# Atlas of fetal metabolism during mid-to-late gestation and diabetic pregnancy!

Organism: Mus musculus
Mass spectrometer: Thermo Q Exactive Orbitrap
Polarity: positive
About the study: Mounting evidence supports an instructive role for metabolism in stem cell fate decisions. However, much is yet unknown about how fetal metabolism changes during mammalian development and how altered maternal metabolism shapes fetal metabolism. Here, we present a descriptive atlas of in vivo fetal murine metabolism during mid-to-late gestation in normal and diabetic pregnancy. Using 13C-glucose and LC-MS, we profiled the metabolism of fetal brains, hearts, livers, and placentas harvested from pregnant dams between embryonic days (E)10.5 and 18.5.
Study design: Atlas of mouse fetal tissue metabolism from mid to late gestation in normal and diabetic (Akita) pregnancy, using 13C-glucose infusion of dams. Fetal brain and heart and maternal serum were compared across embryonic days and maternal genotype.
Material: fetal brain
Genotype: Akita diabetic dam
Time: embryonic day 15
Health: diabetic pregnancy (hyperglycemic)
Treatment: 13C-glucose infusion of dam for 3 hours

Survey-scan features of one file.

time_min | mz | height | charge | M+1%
12.59 | 256.1753 | 3.7e4 | - | -
12.59 | 177.1018 | 3.4e4 | - | -
12.59 | 160.0751 | 3.0e4 | - | -
12.59 | 492.1381 | 2.8e4 | - | -
12.59 | 247.1775 | 2.8e4 | - | -
12.59 | 246.0792 | 1.8e4 | - | -
12.59 | 344.0357 | 1.5e4 | - | -
12.59 | 186.1232 | 1.4e4 | - | -
12.59 | 703.0787 | 1.2e4 | - | -
12.59 | 299.3045 | 1.2e4 | - | -
12.59 | 201.1118 | 1.1e4 | - | -
12.59 | 225.1224 | 1.1e4 | - | -
12.59 | 432.2544 | 1.1e4 | - | -
12.59 | 355.1328 | 1.1e4 | - | -
12.59 | 422.0347 | 9.9e3 | - | -
12.65 | 212.0598 | 1.2e5 | - | -
12.65 | 174.1233 | 5.8e4 | - | -
12.65 | 212.1080 | 4.7e4 | - | -
12.65 | 401.0487 | 3.4e4 | - | -
12.65 | 490.1496 | 3.3e4 | - | -
12.65 | 233.1489 | 3.2e4 | - | -
12.65 | 506.1274 | 2.9e4 | - | -
12.65 | 300.1940 | 2.3e4 | - | -
12.65 | 212.1141 | 2.2e4 | - | -
12.65 | 567.2490 | 1.6e4 | - | -
12.65 | 198.1118 | 1.5e4 | - | -
12.65 | 270.1801 | 1.1e4 | - | -
12.65 | 188.0914 | 8.6e3 | - | -
12.71 | 315.1572 | 1.3e5 | 1 | 13
12.71 | 366.0393 | 1.1e5 | 1 | 14
12.71 | 250.0501 | 9.0e4 | - | -
12.71 | 407.0533 | 2.4e4 | - | -
12.71 | 382.0131 | 1.9e4 | - | -
12.71 | 464.0024 | 1.2e4 | - | -
12.71 | 229.1986 | 1.1e4 | - | -
12.71 | 73.0651 | 9.6e3 | - | -
12.71 | 196.1173 | 9.3e3 | - | -
12.71 | 171.0884 | 8.4e3 | - | -
12.76 | 388.0211 | 2.8e4 | - | -
12.76 | 212.0731 | 2.0e4 | - | -
12.76 | 212.1390 | 1.9e4 | - | -
12.76 | 423.0306 | 1.7e4 | - | -
12.76 | 442.0212 | 1.4e4 | - | -
12.76 | 289.0525 | 1.4e4 | - | -
12.76 | 267.0709 | 1.4e4 | - | -
12.76 | 170.0922 | 9.9e3 | - | -
12.76 | 92.0709 | 9.9e3 | - | -
12.76 | 285.0682 | 9.7e3 | - | -
12.76 | 207.0504 | 9.2e3 | - | -
12.76 | 104.0722 | 8.9e3 | - | -
12.82 | 191.0761 | 1.1e5 | - | -
12.82 | 266.0777 | 1.5e4 | - | -
12.82 | 249.0663 | 1.3e4 | - | -
12.82 | 250.1793 | 7.8e3 | - | -
12.87 | 212.1297 | 9.3e4 | - | -
12.87 | 70.0650 | 3.7e4 | - | -
12.87 | 231.0686 | 2.3e4 | - | -
12.87 | 212.1175 | 2.2e4 | - | -
12.87 | 201.1589 | 1.1e4 | - | -
12.87 | 240.1699 | 9.0e3 | - | -
12.87 | 118.0518 | 8.7e3 | - | -
12.87 | 621.5668 | 8.3e3 | - | -
12.87 | 274.2726 | 6.9e3 | - | -
12.93 | 175.0554 | 1.8e5 | 1 | 8
12.93 | 175.1263 | 1.6e5 | - | -
12.93 | 175.1247 | 1.2e5 | - | -
12.93 | 123.0402 | 1.1e5 | - | -
12.93 | 212.0100 | 6.9e4 | - | -
12.93 | 175.1342 | 4.8e4 | - | -
12.93 | 175.1030 | 4.2e4 | - | -
12.93 | 175.1058 | 3.6e4 | - | -
12.93 | 188.1751 | 1.7e4 | - | -
12.93 | 621.3166 | 1.6e4 | - | -
12.93 | 157.0281 | 1.2e4 | - | -
12.93 | 200.1639 | 1.1e4 | - | -
12.93 | 118.0999 | 9.7e3 | - | -
12.93 | 114.0550 | 9.7e3 | - | -
12.93 | 200.1830 | 8.4e3 | - | -
12.93 | 150.0757 | 7.2e3 | - | -
12.93 | 354.2834 | 6.9e3 | - | -
12.98 | 386.2052 | 1.8e5 | 1 | 15
12.98 | 158.0920 | 1.4e5 | 1 | 8
12.98 | 146.1648 | 1.1e5 | - | -
12.98 | 130.0972 | 2.4e4 | - | -
12.98 | 253.0953 | 1.7e4 | - | -
12.98 | 408.1872 | 1.2e4 | - | -
12.98 | 118.0723 | 1.0e4 | - | -
12.98 | 160.1076 | 8.9e3 | - | -
12.98 | 87.0787 | 7.9e3 | - | -
13.04 | 175.1104 | 1.8e5 | - | -
13.04 | 175.1808 | 1.6e5 | 1 | 8
13.04 | 175.1120 | 1.6e5 | - | -
13.04 | 175.1279 | 1.3e5 | - | -
13.04 | 219.0820 | 9.7e4 | - | -
13.04 | 175.1487 | 6.2e4 | - | -
13.04 | 238.1139 | 4.9e4 | - | -
13.04 | 219.1079 | 4.4e4 | - | -
13.04 | 237.0802 | 3.8e4 | - | -
13.04 | 254.0914 | 2.8e4 | - | -
13.04 | 349.2292 | 2.6e4 | - | -
13.04 | 295.0766 | 2.5e4 | - | -
13.04 | 213.0740 | 1.9e4 | - | -
13.04 | 371.2112 | 1.9e4 | - | -
13.04 | 259.0744 | 1.8e4 | - | -
13.04 | 317.0586 | 1.7e4 | - | -
13.04 | 157.1077 | 1.4e4 | - | -
13.04 | 235.0558 | 1.3e4 | - | -
13.04 | 179.0900 | 1.2e4 | - | -
13.04 | 284.1957 | 1.0e4 | - | -
13.04 | 240.1116 | 9.1e3 | - | -
13.04 | 145.0968 | 8.9e3 | - | -
13.04 | 198.1229 | 8.7e3 | - | -
13.04 | 392.2858 | 8.5e3 | - | -
13.04 | 176.9611 | 8.1e3 | - | -
13.04 | 198.0066 | 8.1e3 | - | -
13.04 | 158.9215 | 8.1e3 | - | -
13.04 | 183.1012 | 8.0e3 | - | -
13.04 | 180.1013 | 7.6e3 | - | -
13.04 | 81.0174 | 7.0e3 | - | -
13.04 | 112.0506 | 7.0e3 | - | -
13.04 | 140.0208 | 7.0e3 | - | -
13.04 | 174.1487 | 6.8e3 | - | -
13.04 | 315.1485 | 6.3e3 | - | -
13.04 | 218.1015 | 6.0e3 | - | -
13.09 | 175.1450 | 2.2e5 | - | -
13.09 | 175.0583 | 1.6e5 | - | -
13.09 | 175.1503 | 4.3e4 | - | -
13.09 | 175.1308 | 3.1e4 | - | -
13.09 | 125.0377 | 1.7e4 | - | -
13.09 | 468.2419 | 1.3e4 | - | -
13.09 | 391.0511 | 1.1e4 | - | -
13.09 | 709.9322 | 1.0e4 | - | -
13.09 | 277.0721 | 1.0e4 | - | -
13.09 | 134.0807 | 9.6e3 | - | -
13.09 | 313.0739 | 8.7e3 | - | -
13.09 | 198.0965 | 8.4e3 | - | -
13.09 | 187.1073 | 8.0e3 | - | -
13.09 | 213.1229 | 8.0e3 | - | -
13.09 | 160.1327 | 7.7e3 | - | -
13.09 | 182.1170 | 6.5e3 | - | -
13.09 | 286.2000 | 6.2e3 | - | -
13.09 | 232.1173 | 5.3e3 | - | -
13.15 | 255.0966 | 8.5e4 | 1 | 16
13.15 | 218.9836 | 1.5e4 | - | -
13.15 | 124.0410 | 1.5e4 | - | -
13.15 | 396.9123 | 9.1e3 | - | -
13.15 | 218.1380 | 7.2e3 | - | -
13.15 | 244.9322 | 6.9e3 | - | -
13.20 | 164.0664 | 1.7e5 | 1 | 5
13.20 | 210.0605 | 8.7e3 | - | -
13.20 | 428.0350 | 8.3e3 | - | -
13.20 | 253.1465 | 8.3e3 | - | -
13.20 | 336.9136 | 7.7e3 | - | -
13.20 | 260.0097 | 7.6e3 | - | -
13.20 | 180.9036 | 7.1e3 | - | -
13.20 | 129.0656 | 6.9e3 | - | -
13.20 | 183.0974 | 6.1e3 | - | -
13.20 | 167.1062 | 5.9e3 | - | -
13.26 | 142.9477 | 6.1e4 | - | -
13.26 | 122.0062 | 3.8e4 | - | -
13.26 | 137.9835 | 3.4e4 | - | -
13.26 | 203.0060 | 2.6e4 | - | -
13.26 | 291.0675 | 1.4e4 | - | -
13.26 | 242.9986 | 1.1e4 | - | -
13.26 | 391.9590 | 9.2e3 | - | -
13.26 | 332.0524 | 7.6e3 | - | -
13.26 | 353.2057 | 6.9e3 | - | -
13.26 | 134.0445 | 6.2e3 | - | -
13.26 | 184.1329 | 5.8e3 | - | -
13.32 | 165.0670 | 2.2e4 | - | -
13.32 | 96.9575 | 1.1e4 | - | -
13.32 | 164.0080 | 9.1e3 | - | -
13.32 | 239.9315 | 8.9e3 | - | -
13.32 | 318.9374 | 7.3e3 | - | -
13.32 | 82.0141 | 6.6e3 | - | -
13.32 | 177.0542 | 6.0e3 | - | -
13.32 | 146.1172 | 5.7e3 | - | -
13.32 | 340.0275 | 5.6e3 | - | -
13.32 | 223.9856 | 5.4e3 | - | -
13.32 | 314.1783 | 5.2e3 | - | -
13.37 | 212.0742 | 1.2e4 | - | -
13.37 | 222.9203 | 8.5e3 | - | -
13.37 | 179.0100 | 5.7e3 | - | -
13.37 | 137.9800 | 5.0e3 | - | -
13.43 | 451.1178 | 9.7e4 | 1 | 22
13.43 | 212.1729 | 2.1e4 | - | -
13.43 | 320.2167 | 1.7e4 | - | -
13.43 | 201.9723 | 1.4e4 | - | -
13.43 | 322.9089 | 1.1e4 | - | -
13.49 | 473.1001 | 3.9e4 | 1 | 23
13.49 | 189.1241 | 3.1e4 | - | -
13.49 | 189.1412 | 2.1e4 | - | -
13.49 | 189.1479 | 1.2e4 | - | -
13.49 | 400.8858 | 1.1e4 | - | -
13.49 | 189.1219 | 9.9e3 | - | -
13.49 | 354.0344 | 9.3e3 | - | -
13.49 | 178.9857 | 8.0e3 | - | -
13.49 | 198.9427 | 7.8e3 | - | -
13.49 | 73.0652 | 7.6e3 | - | -
13.49 | 134.0807 | 6.3e3 | - | -
13.49 | 226.1069 | 5.6e3 | - | -
13.49 | 170.1285 | 5.1e3 | - | -
13.54 | 190.1313 | 6.1e4 | - | -
13.54 | 144.1127 | 3.8e4 | - | -
13.54 | 211.1161 | 3.5e4 | - | -
13.54 | 400.2218 | 2.0e4 | - | -
13.54 | 212.0509 | 1.6e4 | - | -
13.54 | 233.0979 | 1.3e4 | - | -
13.54 | 143.0481 | 7.8e3 | - | -
13.54 | 226.1792 | 6.1e3 | - | -
13.60 | 189.1631 | 4.0e4 | - | -
13.60 | 189.1254 | 3.5e4 | - | -
13.60 | 163.0324 | 2.0e4 | - | -
13.60 | 275.0900 | 2.0e4 | - | -
13.60 | 189.0631 | 1.8e4 | - | -
13.60 | 189.1683 | 9.8e3 | - | -
13.60 | 233.1235 | 6.3e3 | - | -
13.60 | 177.1481 | 6.2e3 | - | -
13.60 | 299.2570 | 4.7e3 | - | -
13.60 | 128.0817 | 4.7e3 | - | -
13.66 | 223.9536 | 1.5e4 | - | -
13.66 | 189.1132 | 1.0e4 | - | -
13.66 | 212.0686 | 9.2e3 | - | -
13.66 | 242.9062 | 6.2e3 | - | -
13.72 | 217.9493 | 1.4e4 | - | -
13.72 | 189.1081 | 1.3e4 | - | -
13.72 | 118.1002 | 9.0e3 | - | -
13.72 | 104.0823 | 7.3e3 | - | -
13.72 | 216.1591 | 5.2e3 | - | -
13.72 | 213.1320 | 5.1e3 | - | -
13.72 | 143.0699 | 4.9e3 | - | -
13.72 | 356.0044 | 4.5e3 | - | -
13.72 | 142.1223 | 4.2e3 | - | -
13.77 | 220.9245 | 1.8e4 | - | -
13.77 | 384.2195 | 6.0e3 | - | -
13.77 | 261.9452 | 4.8e3 | - | -
13.83 | 262.8872 | 7.1e4 | - | -
13.83 | 212.0594 | 6.3e4 | - | -
13.83 | 300.8429 | 8.0e3 | - | -
13.83 | 469.0187 | 7.9e3 | - | -
13.83 | 320.9271 | 6.8e3 | - | -
13.83 | 366.9094 | 6.8e3 | - | -
13.83 | 187.1072 | 5.0e3 | - | -
13.83 | 154.0858 | 5.0e3 | - | -
13.83 | 103.1231 | 4.7e3 | - | -
13.89 | 274.9582 | 7.8e4 | - | -
13.89 | 284.8691 | 4.1e4 | - | -
13.89 | 279.9137 | 4.1e4 | - | -
13.89 | 325.8952 | 1.4e4 | - | -
13.89 | 306.8509 | 1.3e4 | - | -
13.89 | 495.8469 | 7.3e3 | - | -
13.89 | 360.9048 | 6.9e3 | - | -
13.89 | 473.9744 | 6.4e3 | - | -
13.89 | 278.8610 | 6.3e3 | - | -
13.89 | 344.9271 | 5.6e3 | - | -
13.89 | 312.9990 | 5.1e3 | - | -
13.89 | 220.1769 | 4.6e3 | - | -
13.95 | 190.9568 | 6.3e3 | - | -
13.95 | 399.1429 | 5.4e3 | - | -
13.95 | 245.1488 | 4.8e3 | - | -
13.95 | 206.1387 | 4.1e3 | - | -
14.01 | 354.2835 | 4.9e3 | - | -
14.01 | 213.1227 | 4.1e3 | - | -
14.07 | 321.9121 | 5.1e3 | - | -
14.07 | 104.0743 | 4.1e3 | - | -
14.13 | 261.1200 | 3.0e4 | - | -
14.13 | 277.0939 | 7.5e3 | - | -
14.13 | 104.0671 | 4.2e3 | - | -
14.13 | 161.0917 | 3.8e3 | - | -
14.19 | 270.1801 | 7.9e3 | - | -
14.19 | 342.2008 | 6.1e3 | - | -
14.19 | 171.1719 | 5.7e3 | - | -
14.19 | 92.0709 | 5.7e3 | - | -
14.19 | 113.0710 | 5.6e3 | - | -
14.19 | 157.0855 | 5.6e3 | - | -
14.19 | 142.0514 | 5.5e3 | - | -
14.19 | 118.0819 | 5.0e3 | - | -
14.19 | 268.1029 | 4.4e3 | - | -
14.19 | 260.0097 | 4.2e3 | - | -
14.25 | 337.8977 | 1.3e5 | - | -
14.25 | 354.9242 | 1.1e5 | - | -
14.25 | 359.8795 | 3.6e4 | - | -
14.25 | 342.8531 | 3.2e4 | - | -
14.25 | 364.8350 | 3.0e4 | - | -
14.25 | 400.8950 | 1.4e4 | - | -
14.25 | 386.8164 | 1.0e4 | - | -
14.25 | 405.8490 | 8.5e3 | - | -
14.25 | 468.8564 | 5.3e3 | - | -
14.25 | 170.1284 | 4.3e3 | - | -
14.25 | 150.0262 | 4.2e3 | - | -
14.25 | 174.1485 | 4.1e3 | - | -
14.25 | 272.2574 | 3.8e3 | - | -
14.30 | 212.0536 | 1.5e4 | - | -
14.30 | 212.0732 | 1.1e4 | - | -
14.30 | 212.0688 | 9.1e3 | - | -
14.30 | 203.0522 | 7.1e3 | - | -
14.36 | 118.0904 | 4.2e3 | - | -
14.36 | 117.0910 | 3.7e3 | - | -
14.42 | 212.1738 | 4.2e4 | - | -
14.42 | 100.0395 | 4.9e3 | - | -
14.48 | 288.2521 | 4.3e3 | - | -
14.48 | 84.0448 | 4.2e3 | - | -
14.48 | 340.0398 | 3.6e3 | - | -
14.54 | 621.3170 | 8.0e3 | - | -
14.60 | 353.2056 | 4.2e3 | - | -
14.60 | 204.0860 | 4.1e3 | - | -
14.60 | 382.1986 | 3.7e3 | - | -
14.66 | 212.0636 | 3.7e4 | - | -
14.78 | 210.1850 | 5.0e3 | - | -
14.83 | 434.8905 | 2.2e4 | - | -
14.83 | 497.8861 | 8.6e3 | - | -
14.83 | 417.8640 | 8.6e3 | - | -
14.83 | 439.8462 | 7.1e3 | - | -
14.83 | 116.0019 | 4.6e3 | - | -
14.89 | 274.0559 | 1.7e4 | - | -
14.89 | 190.1434 | 5.4e3 | - | -
14.89 | 271.2257 | 5.0e3 | - | -
14.89 | 204.1591 | 4.1e3 | - | -
14.95 | 212.1194 | 6.2e3 | - | -
14.95 | 427.9306 | 4.7e3 | - | -
14.95 | 182.1171 | 4.7e3 | - | -
14.95 | 245.1487 | 4.3e3 | - | -
15.01 | 314.1782 | 4.4e3 | - | -
15.06 | 193.0943 | 4.5e4 | - | -
15.06 | 227.1382 | 4.2e3 | - | -
15.06 | 340.0401 | 4.2e3 | - | -
15.06 | 104.0671 | 4.1e3 | - | -
15.12 | 212.0102 | 4.7e4 | - | -
15.12 | 141.0505 | 4.3e4 | - | -
15.12 | 209.0684 | 2.5e4 | - | -
15.12 | 212.1371 | 1.4e4 | - | -
15.12 | 146.1172 | 5.5e3 | - | -
15.12 | 195.9737 | 4.6e3 | - | -
15.12 | 213.1311 | 4.6e3 | - | -
15.12 | 240.9973 | 4.3e3 | - | -
15.18 | 212.0598 | 6.4e4 | - | -
15.18 | 202.0680 | 1.1e4 | - | -
15.18 | 432.8854 | 8.5e3 | - | -
15.18 | 171.0877 | 6.2e3 | - | -
15.18 | 384.2195 | 4.6e3 | - | -
15.18 | 169.0466 | 4.4e3 | - | -
15.18 | 156.9902 | 4.3e3 | - | -
15.18 | 84.0447 | 4.0e3 | - | -
15.18 | 406.8861 | 3.9e3 | - | -
15.24 | 280.9828 | 1.1e4 | - | -
15.24 | 275.9771 | 8.1e3 | - | -
15.24 | 312.9991 | 5.8e3 | - | -
15.24 | 213.1228 | 5.0e3 | - | -
15.24 | 142.1223 | 4.7e3 | - | -
15.24 | 335.1564 | 4.4e3 | - | -
15.24 | 150.0263 | 4.1e3 | - | -
15.24 | 175.1074 | 4.0e3 | - | -
15.36 | 306.1800 | 3.9e3 | - | -
15.42 | 212.0137 | 5.0e4 | - | -
15.42 | 223.9855 | 5.4e3 | - | -
15.48 | 166.0494 | 4.3e3 | - | -
15.53 | 421.3203 | 4.9e3 | - | -
15.53 | 355.9439 | 4.3e3 | - | -
15.59 | 212.1307 | 4.2e4 | - | -
15.59 | 403.9363 | 8.4e3 | - | -
15.59 | 100.0395 | 4.4e3 | - | -
15.59 | 171.0533 | 4.1e3 | - | -
15.59 | 313.9325 | 3.9e3 | - | -
15.59 | 88.0581 | 3.8e3 | - | -
15.65 | 212.1731 | 2.9e4 | - | -
15.65 | 197.0084 | 9.9e3 | - | -
15.65 | 419.8908 | 4.2e3 | - | -
15.71 | 251.0536 | 4.8e3 | - | -
15.71 | 200.2005 | 4.7e3 | - | -
15.71 | 198.0162 | 4.3e3 | - | -
15.71 | 459.9055 | 3.8e3 | - | -
15.77 | 437.9234 | 8.5e3 | - | -
15.77 | 445.0538 | 5.4e3 | - | -
15.77 | 118.0906 | 4.8e3 | - | -
15.77 | 220.1323 | 4.3e3 | - | -
15.77 | 220.9187 | 4.1e3 | - | -
15.77 | 135.0801 | 3.7e3 | - | -
15.82 | 290.0335 | 1.1e4 | - | -
15.82 | 212.0687 | 9.7e3 | - | -
15.82 | 331.9430 | 5.4e3 | - | -
15.88 | 212.0497 | 1.4e4 | - | -
15.88 | 138.0659 | 4.4e3 | - | -
15.94 | 124.0037 | 5.6e3 | - | -
15.94 | 225.1952 | 4.0e3 | - | -
15.94 | 252.0476 | 4.0e3 | - | -
15.99 | 212.1181 | 9.5e3 | - | -
15.99 | 394.1877 | 4.1e3 | - | -
15.99 | 91.0539 | 3.8e3 | - | -
16.05 | 203.9931 | 4.5e3 | - | -
16.05 | 118.0905 | 4.2e3 | - | -
16.11 | 123.0070 | 6.0e3 | - | -
16.11 | 419.8908 | 5.4e3 | - | -
16.17 | 212.1350 | 1.5e4 | - | -
16.17 | 373.9437 | 1.5e4 | - | -
16.17 | 300.9218 | 1.2e4 | - | -
16.17 | 247.9820 | 9.4e3 | - | -
16.17 | 118.1203 | 7.5e3 | - | -
16.17 | 171.1722 | 6.7e3 | - | -
16.17 | 450.0087 | 6.2e3 | - | -
16.17 | 337.9393 | 6.1e3 | - | -
